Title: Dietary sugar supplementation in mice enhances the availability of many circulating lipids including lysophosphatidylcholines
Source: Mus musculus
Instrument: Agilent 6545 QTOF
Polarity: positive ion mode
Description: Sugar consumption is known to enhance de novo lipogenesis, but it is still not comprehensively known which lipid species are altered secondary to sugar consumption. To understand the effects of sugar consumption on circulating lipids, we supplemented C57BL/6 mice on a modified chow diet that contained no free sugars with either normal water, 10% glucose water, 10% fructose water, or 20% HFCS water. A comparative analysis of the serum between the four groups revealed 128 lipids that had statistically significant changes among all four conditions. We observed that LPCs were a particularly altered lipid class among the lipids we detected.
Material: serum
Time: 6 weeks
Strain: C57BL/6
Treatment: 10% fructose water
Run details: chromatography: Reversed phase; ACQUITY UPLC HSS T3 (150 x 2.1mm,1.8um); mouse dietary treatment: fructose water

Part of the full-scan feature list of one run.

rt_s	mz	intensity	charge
265	639.4	2.3e3	1
265	639.9	1.9e3	-
266	515.4	2.4e3	1
266	326.4	8.4e2	-
267	1216.7	5.7e2	1
267	617.9	2.3e3	1
267	337.3	6.0e2	-
268	768.5	7.6e2	-
268	473.5	6.6e2	-
268	688.5	1.1e3	1
268	416.4	5.1e2	-
269	544.5	6.3e2	-
269	596.9	4.7e2	-
270	354.3	1.7e3	-
270	459.5	1.2e3	1
270	265.3	5.0e2	-
270	336.3	4.4e2	-
271	394.3	1.5e3	1
271	518.3	4.7e2	-
273	595.9	2.6e3	-
273	290.2	3.9e2	-
274	1128.7	1.5e3	1
274	1172.7	9.0e2	1
274	574.9	4.8e2	-
274	644.5	1.8e3	1
274	308.3	3.7e2	-
275	573.9	2.6e3	-
275	286.3	5.4e2	-
275	287.2	5.0e2	-
276	412.9	3.4e2	-
277	562.3	1.8e3	1
277	370.2	1.2e3	-
277	592.4	9.2e2	-
277	293.1	6.3e2	-
277	456.2	4.3e2	-
277	552.9	3.6e2	-
278	600.5	2.3e3	-
278	533.3	1.8e3	1
278	383.1	8.1e2	-
278	557.4	6.3e2	-
